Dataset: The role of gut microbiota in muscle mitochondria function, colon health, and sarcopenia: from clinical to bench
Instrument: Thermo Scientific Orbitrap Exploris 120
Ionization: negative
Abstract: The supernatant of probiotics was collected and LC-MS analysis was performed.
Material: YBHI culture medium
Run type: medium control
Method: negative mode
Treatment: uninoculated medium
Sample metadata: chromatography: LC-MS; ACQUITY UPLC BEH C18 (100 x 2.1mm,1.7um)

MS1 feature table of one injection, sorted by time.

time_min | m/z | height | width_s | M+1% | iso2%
2.26 | 396.1 | 2.0e5 | 3 | - | -
2.26 | 592.3 | 1.9e5 | 6 | - | -
2.26 | 798.4 | 1.6e5 | 4 | - | -
2.28 | 404.2 | 3.1e6 | 3 | 37 | -
2.28 | 222.1 | 2.8e6 | 3 | 10 | -
2.28 | 274.1 | 7.9e5 | 3 | - | -
2.28 | 518.3 | 5.8e5 | 3 | - | -
2.28 | 239.1 | 5.7e5 | 4 | - | -
2.28 | 600.3 | 5.2e5 | 3 | 35 | -
2.28 | 283.3 | 4.8e5 | 4 | - | -
2.28 | 353.1 | 2.7e5 | 5 | - | -
2.28 | 1001.6 | 2.5e5 | 4 | - | -
2.29 | 449.2 | 2.9e6 | 3 | 20 | 20
2.29 | 521.3 | 2.0e6 | 3 | 25 | -
2.29 | 207.1 | 1.5e6 | 3 | - | -
2.29 | 501.3 | 1.3e6 | 3 | - | -
2.29 | 304.1 | 1.2e6 | 3 | - | -
2.29 | 208.1 | 1.2e6 | 3 | - | -
2.29 | 651.4 | 1.1e6 | 3 | 41 | -
2.29 | 457.2 | 1.0e6 | 3 | 38 | -
2.29 | 582.3 | 8.5e5 | 4 | 27 | -
2.29 | 418.1 | 8.2e5 | 3 | - | -
2.29 | 505.2 | 7.6e5 | 4 | - | -
2.29 | 464.2 | 6.2e5 | 3 | 32 | -
2.29 | 255.2 | 5.3e5 | 9 | - | -
2.29 | 496.3 | 5.3e5 | 3 | - | -
2.29 | 713.4 | 4.1e5 | 2 | - | -
2.29 | 446.2 | 2.7e5 | 6 | - | -
2.30 | 397.1 | 2.9e6 | 3 | 20 | -
2.30 | 277.1 | 1.6e6 | 4 | - | -
2.30 | 184.1 | 1.5e6 | 3 | - | -
2.30 | 804.4 | 1.3e6 | 3 | 40 | -
2.30 | 645.3 | 8.7e5 | 3 | 67 | -
2.30 | 667.4 | 8.6e5 | 3 | 43 | -
2.30 | 568.3 | 7.2e5 | 3 | 23 | -
2.30 | 306.2 | 6.6e5 | 4 | - | -
2.30 | 394.2 | 5.6e5 | 7 | - | -
2.30 | 590.3 | 5.2e5 | 4 | - | -
2.30 | 546.3 | 4.8e5 | 4 | 25 | -
2.30 | 106.0 | 4.7e5 | 3 | - | -
2.30 | 263.1 | 4.4e5 | 3 | - | -
2.30 | 430.2 | 4.3e5 | 7 | - | -
2.30 | 719.3 | 3.8e5 | 3 | - | -
2.30 | 323.1 | 3.5e5 | 4 | - | -
2.30 | 470.1 | 3.2e5 | 3 | - | -
2.30 | 687.3 | 1.8e5 | 5 | - | -
2.30 | 175.1 | 1.7e5 | 12 | - | -
2.30 | 479.2 | 1.7e5 | 9 | - | -
2.31 | 507.2 | 2.3e6 | 3 | - | -
2.31 | 150.0 | 1.7e6 | 3 | - | -
2.31 | 469.2 | 1.6e6 | 3 | 26 | -
2.31 | 298.1 | 1.5e6 | 3 | - | -
2.31 | 629.2 | 1.4e6 | 3 | - | -
2.31 | 540.3 | 7.9e5 | 3 | 37 | -
2.31 | 550.4 | 7.1e5 | 9 | - | -
2.31 | 542.3 | 6.0e5 | 3 | - | -
2.31 | 373.2 | 4.7e5 | 3 | - | -
2.31 | 253.1 | 3.1e5 | 5 | - | -
2.31 | 82.8 | 2.9e5 | 5 | - | -
2.31 | 596.3 | 2.8e5 | 2 | - | -
2.31 | 132.0 | 2.6e5 | 39 | - | -
2.31 | 602.3 | 2.6e5 | 2 | - | -
2.31 | 580.2 | 1.8e5 | 2 | - | -
2.31 | 611.3 | 1.7e5 | 6 | - | -
2.31 | 571.3 | 1.6e5 | 7 | - | -
2.32 | 141.0 | 8.5e5 | 22 | - | -
2.32 | 289.1 | 6.6e5 | 9 | - | -
2.32 | 218.1 | 2.7e5 | 4 | - | -
2.32 | 504.3 | 2.6e5 | 3 | - | -
2.32 | 726.4 | 1.4e5 | 4 | - | -
2.33 | 243.1 | 2.9e6 | 6 | 12 | -
2.33 | 455.3 | 2.3e6 | 5 | 27 | -
2.33 | 147.0 | 1.9e6 | 3 | - | -
2.33 | 508.3 | 1.6e6 | 4 | 22 | -
2.33 | 174.1 | 1.4e6 | 3 | - | -
2.33 | 160.1 | 1.3e6 | 5 | - | -
2.33 | 105.0 | 1.2e6 | 3 | - | -
2.33 | 183.1 | 5.5e5 | 5 | - | -
2.33 | 144.1 | 4.6e5 | 3 | - | -
2.33 | 271.1 | 4.4e5 | 5 | - | -
2.33 | 395.2 | 3.2e5 | 7 | - | -
2.34 | 411.2 | 2.3e6 | 7 | 19 | -
2.34 | 346.1 | 2.3e6 | 3 | 16 | -
2.34 | 350.2 | 1.5e6 | 3 | 15 | -
2.34 | 254.1 | 1.1e6 | 4 | - | -
2.34 | 192.0 | 6.2e5 | 4 | - | -
2.34 | 278.1 | 5.9e5 | 4 | - | -
2.34 | 382.1 | 5.7e5 | 3 | - | -
2.34 | 447.2 | 5.7e5 | 3 | - | -
2.34 | 415.3 | 4.3e5 | 5 | - | -
2.34 | 98.6 | 2.6e5 | 5 | - | -
2.34 | 356.2 | 2.0e5 | 9 | - | -
2.35 | 399.2 | 9.3e5 | 5 | 23 | -
2.35 | 343.1 | 7.5e5 | 3 | - | -
2.35 | 657.4 | 2.9e5 | 4 | - | -
2.35 | 145.1 | 2.2e5 | 4 | - | -
2.35 | 381.1 | 2.2e5 | 3 | - | -
2.35 | 605.3 | 1.8e5 | 5 | - | -
2.35 | 482.2 | 1.8e5 | 3 | - | -
2.36 | 643.4 | 1.8e6 | 3 | 32 | -
